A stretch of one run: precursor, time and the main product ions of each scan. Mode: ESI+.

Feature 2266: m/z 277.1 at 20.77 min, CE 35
97.9|100 260.0|97 256.4|82 256.9|19 236.9|11 261.0|8 265.0|5 180.0|4

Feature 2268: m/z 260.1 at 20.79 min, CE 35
97.9|100 242.0|34 99.0|7 243.0|4

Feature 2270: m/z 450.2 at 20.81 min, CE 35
300.8|100 294.8|59 312.0|47 270.6|46 259.0|42 270.9|41 258.6|40 258.7|40 407.9|37 432.3|32 317.9|27 431.0|25 139.0|25 149.9|24 433.0|18 303.0|18 408.7|15 413.1|14 252.9|13 431.4|10 428.3|10 409.8|10 282.9|9 403.9|9 276.9|8 318.9|8 414.7|8 390.4|7

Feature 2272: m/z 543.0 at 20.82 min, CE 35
496.7|100 495.8|48 410.9|33 466.8|25 497.8|22 358.8|22 364.9|21 478.8|14 460.9|10 467.8|10 411.9|8 410.0|8 408.9|8 363.8|7 465.8|6 340.9|6 459.7|6 477.7|6 366.0|5 357.7|5 359.9|5 468.0|5 494.6|5 359.7|4

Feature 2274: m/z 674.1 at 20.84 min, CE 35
297.0|100 233.1|59 299.0|47 439.9|26 439.7|23 298.0|19 441.9|13 295.1|12 437.9|11 234.1|10 314.8|8 628.8|7 440.8|6 558.7|5 316.9|5 300.0|5 438.9|5 513.3|5 627.9|5 438.7|4 643.2|4 657.4|4

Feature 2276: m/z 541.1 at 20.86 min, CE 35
494.9|100 408.9|27 363.0|24 464.9|19 495.9|18 356.9|16 491.2|11 476.8|9 509.6|8 458.9|6 491.6|6 465.8|6 497.7|6 525.3|5 338.9|5 458.7|5 327.0|4 498.8|4

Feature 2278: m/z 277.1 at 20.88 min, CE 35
97.9|100 260.0|80 256.5|75 256.9|18 236.9|11 261.0|6 234.9|5 265.0|4

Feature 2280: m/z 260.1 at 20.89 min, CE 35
97.9|100 242.0|40 243.0|5 98.9|5

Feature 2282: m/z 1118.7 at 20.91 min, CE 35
1101.4|100 1071.5|54 1101.1|42 955.7|35 1088.4|33 1042.9|32 780.4|31 1101.8|27 1100.6|27 770.3|23 1074.2|21 1073.8|21 1098.1|21 877.4|19 871.9|19 945.0|19 892.6|18 986.8|17 553.2|16 732.8|15 598.5|15 1049.6|14 1019.0|14 1065.9|13 900.7|13 1004.4|13 1072.3|12 625.4|12

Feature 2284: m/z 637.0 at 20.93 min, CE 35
259.9|100 439.9|84 437.9|67 261.9|65 441.9|27 441.7|27 441.0|16 260.9|12 438.9|11 241.9|10 354.0|8 355.9|8 242.8|8 244.0|7 353.8|6 345.9|6 454.9|5 599.6|5 264.0|4

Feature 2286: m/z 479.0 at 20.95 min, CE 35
437.9|100 438.8|16 455.5|8 455.3|7

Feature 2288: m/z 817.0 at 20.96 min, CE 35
439.9|100 437.8|53 441.9|49 533.9|20 440.9|19 438.8|17 343.9|10 347.9|9 345.9|8 619.1|8 345.7|8 786.3|8 443.9|7 457.6|7 770.6|7 535.9|7 459.4|6 679.7|6 535.7|6 534.9|6 442.9|5 722.1|5 243.9|5 679.5|5 531.7|5 696.5|5 242.0|5 532.1|5

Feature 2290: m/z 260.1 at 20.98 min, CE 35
97.9|100 242.0|37 98.9|6

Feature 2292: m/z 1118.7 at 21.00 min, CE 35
1101.4|100 1065.9|15 956.6|14 1072.2|14 1061.1|12 1095.9|12 1071.2|11 1077.3|10 528.4|10 1060.4|10 750.9|9 1099.9|9 1092.9|9 1012.4|9 741.9|9 841.5|8 1004.1|8 676.9|7 1100.9|7 646.0|7 1082.3|7 1074.6|7 1098.2|7 1004.7|7 1080.2|6 827.7|6 729.8|6 1072.5|6

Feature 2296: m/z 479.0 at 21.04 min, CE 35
437.9|100 438.8|18 455.5|8 432.8|4

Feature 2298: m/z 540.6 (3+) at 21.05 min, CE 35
736.2|100 736.7|86 737.3|31 491.1|19 491.4|19 499.8|13 509.4|12 737.7|11 525.4|11 509.9|9 497.5|8 497.8|7 441.8|6 526.0|5 498.7|5 498.3|4 679.6|4 521.9|4

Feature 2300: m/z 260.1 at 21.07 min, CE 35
97.9|100 242.0|28 243.0|6 98.9|4

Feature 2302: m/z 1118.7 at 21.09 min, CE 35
1101.3|100 1050.5|34 1079.3|21 1078.6|19 1039.2|19 985.7|16 847.4|15 665.4|15 939.7|13 842.8|13 943.0|13 841.0|13 496.7|13 1070.3|11 842.2|11 680.1|11 858.5|10 621.0|10 520.4|10 1055.5|9 873.6|9 681.3|9 843.2|8 918.7|8 1102.0|8 841.9|8 852.9|8 1099.2|8

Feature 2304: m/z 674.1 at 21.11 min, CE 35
297.0|100 233.1|50 299.0|47 439.9|37 298.0|24 441.9|13 234.1|10 294.9|9 234.4|9 314.5|7 562.0|6 441.6|6 440.8|6 626.9|5 438.8|5 300.0|5 559.1|4

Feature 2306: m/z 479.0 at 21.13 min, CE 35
437.9|100 438.8|15 455.5|7

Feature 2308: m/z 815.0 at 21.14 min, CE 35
439.9|100 437.8|93 441.9|30 345.9|25 438.9|17 533.8|14 343.7|13 619.0|11 440.9|9 241.9|9 457.2|9 531.7|9 438.7|8 531.9|8 245.7|7 536.0|7 344.0|7 242.1|7 455.2|6 804.2|6 617.0|5 456.9|5 457.5|5 804.8|5 738.8|4 341.8|4 768.8|4 455.8|4

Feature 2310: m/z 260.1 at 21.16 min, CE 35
97.9|100 242.0|35 243.0|7 99.0|7

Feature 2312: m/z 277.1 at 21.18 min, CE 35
97.9|100 260.0|89 236.9|15 261.0|6 234.8|5

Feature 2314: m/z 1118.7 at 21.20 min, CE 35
1101.3|100 1079.3|42 900.1|41 665.3|40 958.5|40 1099.6|39 1060.9|38 1100.9|38 1067.1|38 1099.8|34 1077.9|33 812.9|29 1081.9|28 1100.3|26 914.4|25 991.7|25 685.7|24 664.9|24 923.6|22 863.1|21 740.0|20 1071.1|20 934.8|20 988.1|20 381.9|19 1083.3|18 359.3|18 1059.9|17

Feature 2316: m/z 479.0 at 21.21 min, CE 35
437.9|100 438.9|18 455.4|9

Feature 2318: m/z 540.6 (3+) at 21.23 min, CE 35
736.3|100 736.7|75 737.2|34 491.3|17 379.0|16 509.5|12 499.8|9 509.8|8 737.7|7 525.3|7 525.8|6 498.7|5 497.7|5 497.6|5 441.9|5 491.7|5 679.8|4 680.3|4 380.1|4

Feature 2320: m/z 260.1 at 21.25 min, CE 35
97.9|100 242.0|32 98.9|7

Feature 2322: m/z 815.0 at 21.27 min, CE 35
439.9|100 437.9|91 441.9|26 343.9|16 345.9|15 534.0|14 531.9|13 439.0|13 440.9|11 618.9|10 241.9|10 242.1|9 439.4|8 455.6|6 617.0|6 457.6|6 347.9|6 403.9|5 455.3|5 768.9|5 456.6|4 738.7|4 341.8|4

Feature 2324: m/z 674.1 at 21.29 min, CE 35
297.0|100 233.1|66 299.0|48 439.9|45 298.0|24 441.9|14 295.1|13 438.9|13 626.6|8 234.1|7 628.8|7 316.7|6 441.0|6 627.9|6 314.8|6 219.1|5 231.3|5 437.9|5 300.1|5 627.0|5 627.7|5 346.0|4 563.4|4 314.5|4 656.2|4 455.5|4

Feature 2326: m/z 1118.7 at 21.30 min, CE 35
1101.5|100 974.6|35 1072.8|24 912.5|21 1100.1|20 681.2|19 666.4|19 1098.2|18 1050.4|17 1070.7|17 1099.9|17 955.5|16 1100.5|16 904.9|15 1073.5|15 1003.2|15 952.3|15 1086.9|15 826.0|14 1055.9|14 973.3|13 1110.5|13 739.6|13 1025.7|13 516.8|13 786.7|12 842.1|12 953.2|12

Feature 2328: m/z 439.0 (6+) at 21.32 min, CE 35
392.9|100 356.8|8 393.9|7

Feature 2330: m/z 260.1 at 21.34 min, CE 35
97.9|100 242.0|34 98.9|6 243.0|5

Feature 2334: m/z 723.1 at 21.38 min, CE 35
392.9|100 560.7|64 387.0|6 554.8|6

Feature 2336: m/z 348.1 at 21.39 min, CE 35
168.9|100 330.8|36 305.7|18 179.9|13 307.7|12 313.0|6 312.7|6 303.0|5 306.7|4

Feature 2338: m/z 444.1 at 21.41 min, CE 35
396.9|100 282.0|28 397.9|16 360.7|9 399.0|9 347.1|5

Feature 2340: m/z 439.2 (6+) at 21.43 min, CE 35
392.9|100 393.9|9 356.9|8 260.0|6 421.6|5

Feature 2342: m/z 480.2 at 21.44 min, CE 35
439.9|100 437.9|77 438.9|15 300.7|11 457.4|9 330.7|8 169.0|7 455.4|5 455.8|5 396.9|4 247.0|4

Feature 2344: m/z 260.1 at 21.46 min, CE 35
98.0|100 242.0|35 98.9|8 243.0|8

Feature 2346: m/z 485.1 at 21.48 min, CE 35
317.0|100 322.0|25 353.0|25 443.8|20 442.8|18 318.0|13 323.9|9 298.9|5 299.1|5 353.9|4

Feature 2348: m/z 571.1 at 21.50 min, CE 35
524.8|100 356.8|15 392.9|15 541.3|14 380.7|11 362.8|8 541.7|7 402.8|7 525.8|7 438.8|4 542.3|4

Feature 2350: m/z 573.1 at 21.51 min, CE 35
526.8|100 525.8|41 358.9|17 527.8|14 394.9|11 382.8|9 364.8|7 524.8|7 404.8|7 525.1|6 561.5|6 561.8|6 561.2|5 561.6|5 542.2|5 440.9|4 530.7|4 542.4|4

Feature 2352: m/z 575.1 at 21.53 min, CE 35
528.8|100 527.8|55 561.8|14 396.9|14 360.9|14 529.8|10 562.3|10 384.8|8 563.2|8 406.9|8 366.8|7 561.1|7 561.3|6 359.9|6 527.0|5 562.7|5 395.9|4 532.8|4 442.8|4 441.8|4 492.7|4 324.8|4

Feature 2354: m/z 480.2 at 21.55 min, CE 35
439.9|100 437.9|69 300.7|30 169.0|26 330.7|22 438.9|14 294.8|13 312.0|10 247.0|10 282.9|9 462.5|9 457.6|8 258.8|8 455.5|7 457.3|7 462.1|4

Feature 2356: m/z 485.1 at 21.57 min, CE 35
317.0|100 353.0|20 443.8|19 442.8|13 318.0|11 299.0|5

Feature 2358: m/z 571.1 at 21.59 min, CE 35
524.8|100 541.2|18 356.8|16 392.9|15 541.7|11 380.7|11 525.7|10 438.8|9 402.9|8 362.9|8 488.8|6 542.2|5 542.7|4

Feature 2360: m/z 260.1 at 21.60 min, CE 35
97.9|100 242.0|30 243.0|7 98.9|6

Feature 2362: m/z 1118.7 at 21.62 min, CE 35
1101.1|100 1101.4|80 1099.2|50 1099.9|49 810.7|40 980.3|31 1042.8|31 1072.1|28 946.8|28 909.3|26 1061.8|26 1073.3|25 1056.8|21 1100.6|21 788.5|19 913.9|19 829.3|18 861.1|18 1089.4|17 791.2|16 862.2|16 1071.8|16 977.7|16 887.6|15 882.0|14 485.2|14 1043.6|14 957.0|14

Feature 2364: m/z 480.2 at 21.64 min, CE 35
439.8|100 437.9|78 438.9|16 457.6|10 457.2|7 455.5|6 330.8|6 300.8|4 300.6|4 169.0|4

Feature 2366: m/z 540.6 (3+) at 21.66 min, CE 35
736.3|100 736.7|98 737.2|35 509.6|18 491.1|17 491.5|14 737.8|11 497.6|11 525.3|9 525.9|6 680.2|6 582.7|6 499.7|5 583.0|5 679.7|5 456.1|4

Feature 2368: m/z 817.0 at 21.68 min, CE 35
439.9|100 437.9|36 441.9|34 440.9|16 345.9|16 534.0|10 533.7|9 535.9|9 347.9|8 242.0|8 438.9|7 618.8|7 457.4|7 531.7|7 617.0|6 619.0|6 442.9|6 531.9|6 786.4|5 457.1|5 343.9|5 343.7|5 459.5|4 244.0|4 443.9|4 455.6|4 342.0|4 770.6|4

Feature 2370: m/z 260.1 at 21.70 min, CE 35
97.9|100 242.0|33 243.0|6 139.9|5

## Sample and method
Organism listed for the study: Lotus japonicus
Acquired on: LTQ-FT (Thermo Fisher Scientific)
Run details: ecotype: MG-20; organism: Lotus japonicus; tissue: stem
Data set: Metabolic profiling of flavonoids in Lotus japonicus
Repository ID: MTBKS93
